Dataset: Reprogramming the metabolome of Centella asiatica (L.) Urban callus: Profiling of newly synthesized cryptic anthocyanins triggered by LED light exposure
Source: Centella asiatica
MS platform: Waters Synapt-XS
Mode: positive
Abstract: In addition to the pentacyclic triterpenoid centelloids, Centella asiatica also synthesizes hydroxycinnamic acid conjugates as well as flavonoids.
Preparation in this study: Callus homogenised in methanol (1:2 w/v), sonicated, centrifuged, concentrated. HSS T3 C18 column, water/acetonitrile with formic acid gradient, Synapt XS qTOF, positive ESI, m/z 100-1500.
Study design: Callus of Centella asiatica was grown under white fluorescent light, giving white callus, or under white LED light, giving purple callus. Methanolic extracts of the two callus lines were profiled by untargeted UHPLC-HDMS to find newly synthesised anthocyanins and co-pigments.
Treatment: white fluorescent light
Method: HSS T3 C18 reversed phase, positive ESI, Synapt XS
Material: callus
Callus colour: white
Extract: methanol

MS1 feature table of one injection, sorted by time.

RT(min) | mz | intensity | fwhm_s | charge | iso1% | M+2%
0.69 | 329.016 | 2.5e2 | 3 | - | - | -
0.70 | 227.008 | 5.9e2 | 6 | - | - | -
0.70 | 441.968 | 4.6e2 | 5 | - | - | -
0.70 | 395.009 | 4.6e2 | 6 | - | - | -
0.70 | 440.972 | 4.0e2 | 5 | - | - | -
0.70 | 172.009 | 3.4e2 | 3 | - | - | -
0.70 | 348.973 | 3.2e2 | 6 | - | - | -
0.70 | 598.932 | 2.2e2 | 4 | - | - | -
0.70 | 416.956 | 3.9e2 | 5 | - | - | -
0.70 | 236.979 | 3.9e2 | 3 | - | - | -
0.71 | 439.973 | 7.8e2 | 5 | - | - | -
0.71 | 274.979 | 3.4e2 | 1 | - | - | -
0.71 | 156.028 | 2.9e2 | 6 | - | - | -
0.71 | 197.059 | 2.3e2 | 4 | - | - | -
0.71 | 213.038 | 4.7e2 | 6 | - | - | -
0.71 | 112.988 | 3.7e2 | 3 | - | - | -
0.71 | 288.959 | 4.6e2 | 1 | - | - | -
0.71 | 259.958 | 3.3e2 | 3 | - | - | -
0.71 | 460.927 | 3.1e2 | 2 | 1 | 35 | -
0.71 | 574.913 | 2.3e2 | 2 | - | - | -
0.71 | 291.992 | 2.3e2 | 3 | - | - | -
0.71 | 541.950 | 2.2e2 | 2 | - | - | -
0.71 | 330.962 | 2.2e2 | 2 | - | - | -
0.72 | 198.955 | 7.8e2 | 4 | 1 | 17 | -
0.72 | 154.018 | 6.8e2 | 5 | - | - | -
0.72 | 243.980 | 3.7e2 | 3 | - | - | -
0.72 | 346.940 | 3.4e2 | 2 | - | - | -
0.72 | 455.952 | 3.2e2 | 4 | - | - | -
0.72 | 261.995 | 3.2e2 | 5 | - | - | -
0.72 | 362.916 | 2.6e2 | 3 | - | - | -
0.72 | 172.007 | 3.7e2 | 5 | - | - | -
0.72 | 371.953 | 3.2e2 | 4 | - | - | -
0.72 | 613.909 | 3.0e2 | 3 | - | - | -
0.72 | 235.983 | 2.9e2 | 2 | - | - | -
0.72 | 380.938 | 2.6e2 | 2 | - | - | -
0.72 | 355.974 | 2.4e2 | 2 | - | - | -
0.72 | 299.027 | 2.3e2 | 2 | - | - | -
0.73 | 410.987 | 5.9e2 | 4 | - | - | -
0.73 | 483.945 | 5.8e2 | 3 | 1 | 47 | -
0.73 | 442.921 | 3.8e2 | 3 | 1 | 42 | -
0.73 | 388.972 | 2.7e2 | 4 | - | - | -
0.73 | 572.899 | 2.4e2 | 3 | - | - | -
0.73 | 380.932 | 2.3e2 | 3 | - | - | -
0.73 | 160.197 | 2.2e2 | 4 | - | - | -
0.73 | 276.013 | 6.9e2 | 5 | - | - | -
0.73 | 171.022 | 4.9e2 | 5 | - | - | -
0.73 | 364.951 | 3.8e2 | 3 | - | - | -
0.73 | 237.044 | 3.4e2 | 2 | - | - | -
0.73 | 458.896 | 3.4e2 | 3 | - | - | -
0.73 | 556.930 | 2.9e2 | 3 | - | - | -
0.73 | 221.003 | 2.9e2 | 1 | - | - | -
0.73 | 515.909 | 2.9e2 | 3 | - | - | -
0.73 | 476.904 | 2.8e2 | 3 | - | - | -
0.73 | 629.896 | 2.5e2 | 2 | - | - | -
0.73 | 572.888 | 2.5e2 | 3 | - | - | -
0.73 | 455.448 | 2.3e2 | 2 | - | - | -
0.73 | 403.951 | 5.0e2 | 3 | - | - | -
0.73 | 426.963 | 4.7e2 | 2 | - | - | -
0.73 | 304.992 | 4.4e2 | 6 | - | - | -
0.73 | 285.013 | 2.6e2 | 2 | - | - | -
0.73 | 378.967 | 2.3e2 | 2 | - | - | -
0.74 | 288.956 | 7.7e2 | 3 | - | - | -
0.74 | 297.996 | 7.1e2 | 4 | - | - | -
0.74 | 499.930 | 7.0e2 | 3 | 1 | 42 | -
0.74 | 144.010 | 5.8e2 | 6 | - | - | -
0.74 | 274.983 | 4.7e2 | 2 | - | - | -
0.74 | 186.042 | 3.0e2 | 3 | - | - | -
0.74 | 217.973 | 2.8e2 | 4 | - | - | -
0.74 | 557.927 | 2.4e2 | 2 | - | - | -
0.74 | 277.970 | 2.8e2 | 3 | - | - | -
0.75 | 307.981 | 3.9e2 | 1 | - | - | -
0.76 | 252.906 | 6.3e2 | 1 | - | - | -
0.76 | 322.895 | 4.5e2 | 1 | - | - | -
0.76 | 372.916 | 3.3e2 | 1 | - | - | -
0.76 | 472.855 | 3.2e2 | 2 | - | - | -
0.76 | 317.075 | 2.7e2 | 2 | - | - | -
0.76 | 306.917 | 2.2e2 | 1 | - | - | -
0.76 | 404.868 | 4.2e2 | 1 | - | - | -
0.76 | 180.070 | 3.0e2 | 1 | - | - | -
0.77 | 332.873 | 3.7e2 | 1 | - | - | -
0.77 | 180.913 | 3.6e2 | 1 | - | - | -
0.77 | 348.851 | 7.7e2 | 3 | - | - | -
0.77 | 264.879 | 6.5e2 | 1 | - | - | -
0.77 | 432.818 | 6.0e2 | 2 | - | - | -
0.77 | 296.831 | 5.2e2 | 1 | - | - | -
0.77 | 416.843 | 3.8e2 | 1 | - | - | -
0.77 | 366.818 | 3.6e2 | 1 | - | - | -
0.77 | 532.761 | 3.5e2 | 1 | - | - | -
0.77 | 102.064 | 2.8e2 | 4 | - | - | -
0.77 | 174.901 | 2.4e2 | 1 | - | - | -
0.77 | 214.861 | 6.4e2 | 1 | - | - | -
0.78 | 584.783 | 3.8e2 | 3 | - | - | -
0.78 | 562.850 | 3.5e2 | 2 | - | - | -
0.78 | 662.786 | 3.4e2 | 1 | - | - | -
0.78 | 528.817 | 3.3e2 | 1 | - | - | -
0.78 | 394.907 | 3.2e2 | 2 | - | - | -
0.78 | 596.802 | 2.8e2 | 2 | - | - | -
0.78 | 326.916 | 7.2e2 | 2 | - | - | -
0.78 | 208.903 | 6.6e2 | 3 | - | - | -
0.78 | 528.803 | 5.9e2 | 2 | - | - | -
0.78 | 374.844 | 5.5e2 | 3 | - | - | -
0.78 | 260.920 | 5.5e2 | 2 | - | - | -
0.78 | 360.865 | 5.2e2 | 3 | - | - | -
0.78 | 594.798 | 4.8e2 | 2 | - | - | -
0.78 | 216.034 | 4.6e2 | 4 | - | - | -
0.78 | 344.889 | 4.2e2 | 2 | - | - | -
0.78 | 478.878 | 4.2e2 | 2 | - | - | -
0.78 | 610.774 | 4.0e2 | 2 | - | - | -
0.78 | 192.928 | 3.8e2 | 2 | - | - | -
0.78 | 428.862 | 3.6e2 | 2 | - | - | -
0.78 | 496.852 | 3.6e2 | 2 | - | - | -
0.78 | 223.044 | 3.4e2 | 3 | - | - | -
0.78 | 646.810 | 2.8e2 | 2 | - | - | -
0.78 | 376.844 | 2.7e2 | 3 | - | - | -
0.78 | 664.806 | 2.3e2 | 1 | - | - | -
0.78 | 746.753 | 2.3e2 | 2 | - | - | -
0.79 | 512.829 | 6.1e2 | 2 | - | - | -
0.79 | 444.835 | 5.6e2 | 2 | - | - | -
0.79 | 458.812 | 4.9e2 | 2 | - | - | -
0.79 | 542.777 | 4.0e2 | 2 | - | - | -
0.79 | 662.798 | 3.2e2 | 2 | - | - | -
0.79 | 376.838 | 3.2e2 | 2 | - | - | -
0.79 | 394.913 | 2.8e2 | 3 | - | - | -
0.79 | 496.864 | 2.8e2 | 1 | - | - | -
0.79 | 460.813 | 2.6e2 | 2 | - | - | -
0.79 | 596.791 | 2.4e2 | 1 | - | - | -
0.79 | 260.923 | 3.8e2 | 3 | - | - | -
0.79 | 668.756 | 2.8e2 | 2 | - | - | -
0.79 | 678.755 | 2.8e2 | 2 | - | - | -
0.79 | 464.779 | 2.4e2 | 2 | - | - | -
0.79 | 652.771 | 2.2e2 | 3 | - | - | -
0.79 | 382.805 | 2.2e2 | 1 | - | - | -
0.79 | 432.827 | 7.4e2 | 1 | - | - | -
0.79 | 448.799 | 7.1e2 | 3 | - | - | -
0.79 | 516.797 | 5.8e2 | 3 | - | - | -
0.79 | 380.809 | 5.7e2 | 1 | - | - | -
0.79 | 532.770 | 4.5e2 | 2 | - | - | -
0.79 | 600.766 | 4.2e2 | 3 | - | - | -
0.79 | 366.832 | 4.2e2 | 2 | - | - | -
0.79 | 198.893 | 4.1e2 | 1 | - | - | -
0.79 | 616.745 | 3.2e2 | 2 | - | - | -
0.79 | 336.978 | 2.3e2 | 2 | - | - | -
0.80 | 296.838 | 6.8e2 | 2 | - | - | -
0.80 | 194.050 | 6.4e2 | 4 | - | - | -
0.80 | 500.806 | 4.0e2 | 1 | - | - | -
0.80 | 180.921 | 4.0e2 | 2 | - | - | -
0.80 | 332.885 | 3.0e2 | 2 | - | - | -
0.80 | 678.780 | 2.7e2 | 3 | - | - | -
0.80 | 518.790 | 2.6e2 | 3 | - | - | -
0.80 | 416.819 | 2.3e2 | 1 | - | - | -
0.81 | 282.844 | 4.1e2 | 1 | - | - | -
0.81 | 266.868 | 6.0e2 | 1 | - | - | -
0.81 | 403.017 | 5.8e2 | 2 | - | - | -
0.81 | 219.103 | 5.7e2 | 2 | - | - | -
0.81 | 248.895 | 4.6e2 | 1 | - | - | -
0.81 | 418.993 | 4.5e2 | 1 | - | - | -
0.81 | 303.072 | 3.1e2 | 2 | - | - | -
0.81 | 196.065 | 3.6e2 | 2 | - | - | -
0.81 | 392.985 | 2.8e2 | 1 | - | - | -
0.82 | 246.204 | 8.1e2 | 2 | - | - | -
0.82 | 387.223 | 6.7e2 | 1 | - | - | -
0.82 | 208.992 | 4.5e2 | 1 | - | - | -
0.82 | 371.249 | 4.1e2 | 1 | - | - | -
0.82 | 227.114 | 3.6e2 | 1 | - | - | -
0.82 | 425.180 | 3.1e2 | 1 | - | - | -
0.82 | 409.201 | 2.9e2 | 1 | - | - | -
0.82 | 371.238 | 4.0e2 | 2 | - | - | -
0.82 | 178.075 | 2.2e2 | 4 | - | - | -
0.82 | 407.051 | 6.7e2 | 1 | - | - | -
0.82 | 191.057 | 5.6e2 | 2 | - | - | -
0.82 | 222.051 | 4.6e2 | 1 | - | - | -
0.82 | 184.091 | 4.4e2 | 2 | - | - | -
0.82 | 151.060 | 3.7e2 | 1 | - | - | -
0.83 | 375.101 | 3.7e2 | 1 | - | - | -
0.83 | 342.973 | 2.9e2 | 1 | - | - | -
0.83 | 188.930 | 2.3e2 | 2 | - | - | -
0.84 | 311.078 | 2.4e2 | 3 | - | - | -
0.84 | 285.038 | 2.2e2 | 1 | - | - | -
0.84 | 258.134 | 5.6e2 | 3 | - | - | -
0.84 | 309.085 | 3.5e2 | 3 | - | - | -
0.84 | 173.107 | 2.8e2 | 1 | - | - | -
0.84 | 252.038 | 2.5e2 | 1 | - | - | -
0.84 | 223.995 | 2.4e2 | 1 | - | - | -
0.85 | 247.078 | 2.2e2 | 2 | - | - | -
0.86 | 215.038 | 5.0e2 | 2 | - | - | -
0.86 | 177.078 | 2.7e2 | 2 | - | - | -
0.86 | 216.077 | 2.4e2 | 2 | - | - | -
0.87 | 235.042 | 3.9e2 | 2 | - | - | -
0.87 | 279.117 | 3.9e2 | 3 | - | - | -
0.87 | 186.141 | 2.8e2 | 1 | - | - | -
0.87 | 279.073 | 6.2e2 | 2 | - | - | -
0.87 | 292.224 | 5.4e2 | 1 | - | - | -
0.87 | 263.103 | 2.8e2 | 2 | - | - | -
0.87 | 166.068 | 2.6e2 | 1 | - | - | -
0.87 | 266.148 | 6.5e2 | 2 | - | - | -
0.87 | 462.119 | 3.7e2 | 2 | - | - | -
0.87 | 163.074 | 3.3e2 | 2 | - | - | -
0.88 | 331.181 | 4.6e2 | 2 | - | - | -
0.88 | 247.103 | 4.0e2 | 1 | - | - | -
0.88 | 307.128 | 4.0e2 | 1 | - | - | -
0.88 | 145.064 | 3.1e2 | 1 | - | - | -
0.88 | 189.175 | 2.5e2 | 1 | - | - | -
0.88 | 259.105 | 2.2e2 | 1 | - | - | -
0.88 | 271.105 | 7.1e2 | 2 | - | - | -
0.88 | 263.147 | 5.4e2 | 2 | - | - | -
0.88 | 379.095 | 4.3e2 | 2 | - | - | -
0.88 | 357.281 | 3.4e2 | 3 | - | - | -
0.88 | 346.038 | 3.3e2 | 1 | - | - | -
0.88 | 397.111 | 2.5e2 | 4 | - | - | -
0.88 | 222.053 | 2.4e2 | 2 | - | - | -
0.88 | 293.125 | 4.3e2 | 2 | - | - | -
0.88 | 244.155 | 4.3e2 | 2 | - | - | -
0.88 | 245.136 | 3.6e2 | 2 | - | - | -
0.88 | 247.160 | 3.6e2 | 2 | - | - | -
0.88 | 200.062 | 3.5e2 | 3 | - | - | -
0.89 | 267.040 | 6.1e2 | 1 | - | - | -
0.89 | 235.113 | 7.0e2 | 3 | - | - | -
0.89 | 280.113 | 5.9e2 | 2 | - | - | -
0.89 | 607.310 | 5.4e2 | 2 | - | - | -
0.89 | 403.212 | 3.8e2 | 1 | - | - | -
0.89 | 271.174 | 3.1e2 | 2 | - | - | -
0.89 | 247.165 | 2.6e2 | 2 | - | - | -
0.89 | 218.085 | 2.3e2 | 1 | - | - | -
0.90 | 276.143 | 6.5e2 | 2 | - | - | -
0.90 | 192.072 | 3.6e2 | 3 | - | - | -
0.90 | 381.233 | 2.7e2 | 1 | - | - | -
0.90 | 717.313 | 2.4e2 | 1 | - | - | -
0.90 | 663.162 | 2.3e2 | 2 | - | - | -
0.90 | 230.134 | 2.2e2 | 1 | - | - | -
0.90 | 666.303 | 3.3e2 | 1 | - | - | -
0.90 | 679.118 | 2.8e2 | 2 | - | - | -
0.90 | 161.107 | 2.3e2 | 1 | - | - | -
0.90 | 324.078 | 7.4e2 | 2 | - | - | -
0.90 | 144.079 | 3.1e2 | 1 | - | - | -
0.90 | 460.249 | 3.0e2 | 2 | - | - | -
0.90 | 652.289 | 2.4e2 | 2 | 1 | 39 | -
0.90 | 608.297 | 2.4e2 | 2 | - | - | -
0.91 | 638.307 | 7.6e2 | 2 | - | - | -
0.91 | 279.119 | 3.7e2 | 3 | - | - | -
0.91 | 355.207 | 2.9e2 | 2 | - | - | -
0.91 | 679.130 | 2.6e2 | 2 | 1 | 36 | 47
0.91 | 164.089 | 6.8e2 | 4 | - | - | -
0.91 | 309.065 | 4.9e2 | 1 | - | - | -
0.91 | 255.061 | 4.7e2 | 1 | - | - | -
0.91 | 355.198 | 2.9e2 | 2 | - | - | -
0.92 | 276.074 | 8.0e2 | 1 | - | - | -
0.92 | 428.074 | 3.3e2 | 1 | - | - | -
0.92 | 148.109 | 2.6e2 | 1 | - | - | -
0.92 | 362.136 | 2.2e2 | 3 | 1 | 38 | -
0.92 | 723.264 | 7.0e2 | 2 | 1 | 34 | 18
0.92 | 533.203 | 4.4e2 | 1 | - | - | -
0.92 | 704.279 | 3.8e2 | 1 | - | - | -
0.92 | 337.189 | 3.6e2 | 3 | - | - | -
0.92 | 411.128 | 3.3e2 | 2 | - | - | -
0.92 | 277.121 | 2.8e2 | 2 | - | - | -
0.92 | 354.141 | 2.7e2 | 2 | - | - | -
0.92 | 448.207 | 4.5e2 | 3 | - | - | -
0.93 | 272.112 | 6.5e2 | 2 | 1 | 30 | -
0.93 | 706.260 | 2.7e2 | 3 | - | - | -
0.93 | 708.295 | 2.5e2 | 4 | - | - | -
0.93 | 220.103 | 7.4e2 | 1 | - | - | -
0.93 | 687.238 | 4.5e2 | 1 | - | - | -
0.93 | 509.196 | 6.3e2 | 2 | 1 | 25 | -
0.93 | 163.073 | 3.3e2 | 2 | - | - | -
0.93 | 484.202 | 2.3e2 | 1 | - | - | -
0.93 | 649.274 | 2.2e2 | 1 | - | - | -
0.94 | 388.219 | 6.5e2 | 2 | - | - | -
0.94 | 271.105 | 4.4e2 | 3 | - | - | -
0.94 | 219.050 | 4.1e2 | 2 | - | - | -
0.94 | 326.153 | 3.8e2 | 2 | - | - | -
0.94 | 462.225 | 3.2e2 | 1 | - | - | -
0.94 | 684.315 | 3.0e2 | 1 | - | - | -
0.94 | 247.104 | 2.7e2 | 1 | - | - | -
0.94 | 353.185 | 2.6e2 | 4 | - | - | -
0.94 | 666.307 | 2.2e2 | 2 | - | - | -
0.94 | 163.077 | 3.9e2 | 2 | - | - | -
0.94 | 489.236 | 3.4e2 | 2 | - | - | -
0.94 | 684.328 | 2.8e2 | 2 | - | - | -
0.94 | 487.210 | 2.8e2 | 2 | - | - | -
0.95 | 476.189 | 6.8e2 | 1 | - | - | -
0.95 | 272.158 | 4.9e2 | 2 | - | - | -
0.95 | 689.271 | 3.7e2 | 2 | - | - | -
0.95 | 145.062 | 2.3e2 | 2 | - | - | -
0.95 | 288.133 | 4.2e2 | 2 | - | - | -
0.95 | 442.232 | 3.6e2 | 1 | - | - | -
0.95 | 418.189 | 3.0e2 | 2 | - | - | -
0.95 | 330.123 | 7.6e2 | 2 | 1 | 23 | -
0.95 | 263.112 | 6.1e2 | 2 | - | - | -
0.95 | 194.066 | 5.2e2 | 2 | - | - | -
0.95 | 286.176 | 4.6e2 | 2 | - | - | -
0.95 | 190.160 | 3.9e2 | 2 | - | - | -
0.95 | 244.114 | 3.5e2 | 2 | - | - | -
0.95 | 200.158 | 2.9e2 | 1 | - | - | -
0.95 | 288.147 | 2.7e2 | 2 | - | - | -
0.95 | 600.318 | 2.3e2 | 2 | - | - | -
0.95 | 245.135 | 2.3e2 | 3 | - | - | -
0.95 | 345.211 | 2.3e2 | 2 | - | - | -
0.96 | 275.160 | 6.2e2 | 2 | - | - | -
0.96 | 454.190 | 5.7e2 | 2 | - | - | -
0.96 | 373.208 | 5.3e2 | 2 | 1 | 32 | -
0.96 | 232.150 | 5.2e2 | 2 | - | - | -
0.96 | 664.175 | 4.8e2 | 2 | 1 | 29 | -
0.96 | 400.222 | 4.6e2 | 1 | - | - | -
0.96 | 301.143 | 4.5e2 | 2 | - | - | -
0.96 | 189.144 | 4.3e2 | 2 | - | - | -
0.96 | 623.308 | 3.8e2 | 1 | - | - | -
0.96 | 188.145 | 3.6e2 | 2 | - | - | -
0.96 | 244.151 | 3.4e2 | 2 | - | - | -
0.96 | 328.153 | 3.2e2 | 3 | - | - | -
0.96 | 263.145 | 3.0e2 | 2 | - | - | -
0.96 | 417.195 | 2.7e2 | 1 | - | - | -
0.96 | 441.141 | 2.5e2 | 3 | - | - | -
0.96 | 406.183 | 2.4e2 | 2 | - | - | -
0.96 | 219.154 | 7.1e2 | 2 | - | - | -
0.96 | 197.067 | 6.2e2 | 2 | - | - | -
0.96 | 246.165 | 3.8e2 | 1 | - | - | -
0.96 | 430.232 | 3.4e2 | 1 | - | - | -
0.96 | 320.174 | 3.4e2 | 2 | - | - | -
0.96 | 282.144 | 3.3e2 | 1 | - | - | -
0.96 | 188.118 | 3.3e2 | 1 | - | - | -
0.96 | 256.119 | 3.1e2 | 1 | - | - | -
0.96 | 490.244 | 3.0e2 | 1 | - | - | -
0.96 | 307.137 | 3.0e2 | 3 | - | - | -
0.96 | 436.176 | 2.9e2 | 2 | 1 | 35 | -
0.96 | 391.184 | 2.6e2 | 2 | - | - | -
0.96 | 546.256 | 2.3e2 | 1 | - | - | -
0.96 | 444.254 | 2.2e2 | 1 | - | - | -
0.96 | 364.095 | 2.2e2 | 1 | - | - | -
0.96 | 256.151 | 4.5e2 | 3 | - | - | -
0.96 | 351.105 | 3.4e2 | 4 | - | - | -
0.96 | 247.156 | 2.8e2 | 1 | - | - | -
0.96 | 280.164 | 2.4e2 | 2 | - | - | -
0.97 | 284.123 | 8.1e2 | 3 | - | - | -
0.97 | 118.096 | 7.0e2 | 1 | - | - | -
0.97 | 467.120 | 4.7e2 | 2 | - | - | -
0.97 | 243.014 | 4.1e2 | 1 | - | - | -
0.97 | 194.136 | 3.6e2 | 2 | - | - | -
0.97 | 245.099 | 2.7e2 | 3 | - | - | -
0.97 | 222.080 | 2.4e2 | 3 | - | - | -
0.97 | 300.144 | 2.2e2 | 1 | - | - | -
0.97 | 351.119 | 2.2e2 | 3 | - | - | -
0.97 | 289.081 | 4.2e2 | 4 | - | - | -
0.97 | 448.212 | 3.6e2 | 2 | 1 | 26 | -
0.97 | 346.079 | 2.9e2 | 3 | - | - | -
0.98 | 193.053 | 6.6e2 | 2 | - | - | -
0.98 | 723.263 | 5.1e2 | 3 | - | - | -
0.98 | 150.072 | 3.7e2 | 4 | - | - | -
0.98 | 209.148 | 3.0e2 | 2 | - | - | -
0.98 | 256.065 | 2.9e2 | 3 | - | - | -
0.98 | 216.115 | 5.9e2 | 2 | - | - | -
0.98 | 150.074 | 4.7e2 | 3 | - | - | -
0.98 | 213.143 | 2.6e2 | 3 | - | - | -
0.99 | 268.971 | 5.9e2 | 4 | - | - | -
0.99 | 723.253 | 4.9e2 | 2 | 1 | 34 | -
0.99 | 723.277 | 3.6e2 | 3 | - | - | -
0.99 | 335.107 | 3.4e2 | 1 | - | - | -
1.00 | 381.174 | 2.7e2 | 2 | - | - | -
1.00 | 595.145 | 8.1e2 | 3 | 1 | 22 | 13
1.00 | 362.125 | 4.0e2 | 2 | - | - | -
1.00 | 462.236 | 2.9e2 | 1 | - | - | -
1.00 | 247.152 | 2.4e2 | 4 | - | - | -
1.00 | 478.201 | 2.2e2 | 1 | - | - | -
1.01 | 374.144 | 4.0e2 | 2 | - | - | -
1.01 | 573.153 | 3.2e2 | 6 | - | - | -
1.01 | 409.148 | 2.9e2 | 3 | - | - | -
1.01 | 263.038 | 2.7e2 | 2 | - | - | -
1.01 | 559.166 | 2.5e2 | 5 | - | - | -
1.01 | 458.148 | 2.3e2 | 7 | - | - | -
1.01 | 367.142 | 5.6e2 | 2 | - | - | -
1.01 | 374.140 | 4.7e2 | 5 | - | - | -
1.01 | 189.154 | 2.2e2 | 1 | - | - | -
1.01 | 704.290 | 2.7e2 | 1 | - | - | -
1.02 | 176.134 | 7.1e2 | 7 | - | - | -
1.02 | 915.313 | 3.1e2 | 4 | - | - | -
1.02 | 367.148 | 4.6e2 | 3 | - | - | -
1.02 | 915.299 | 4.2e2 | 5 | - | - | -
1.02 | 405.222 | 2.6e2 | 5 | - | - | -
1.03 | 156.091 | 6.3e2 | 16 | - | - | -
1.03 | 164.089 | 6.2e2 | 15 | - | - | -
1.03 | 148.074 | 5.7e2 | 7 | - | - | -
1.03 | 489.242 | 2.7e2 | 2 | - | - | -
1.03 | 899.311 | 2.5e2 | 7 | - | - | -
1.03 | 247.188 | 2.3e2 | 9 | - | - | -
1.03 | 448.207 | 6.0e2 | 4 | - | - | -
1.03 | 418.180 | 3.0e2 | 2 | - | - | -
1.03 | 696.295 | 2.4e2 | 3 | 1 | 43 | -
1.04 | 203.072 | 6.3e2 | 11 | - | - | -
1.04 | 915.283 | 3.0e2 | 3 | - | - | -
1.04 | 704.277 | 2.7e2 | 6 | - | - | -
1.04 | 708.292 | 2.3e2 | 6 | - | - | -
1.04 | 198.117 | 2.2e2 | 2 | - | - | -
1.04 | 250.063 | 2.2e2 | 8 | - | - | -
1.05 | 704.264 | 2.5e2 | 3 | 1 | 32 | -
1.05 | 533.701 | 3.0e2 | 4 | - | - | -
1.05 | 362.628 | 2.7e2 | 4 | - | - | -
1.05 | 405.214 | 2.2e2 | 4 | - | - | -
1.05 | 192.122 | 5.6e2 | 10 | - | - | -
1.05 | 381.166 | 2.4e2 | 3 | - | - | -
1.06 | 723.265 | 4.0e2 | 6 | - | - | -
1.06 | 271.101 | 2.2e2 | 2 | - | - | -
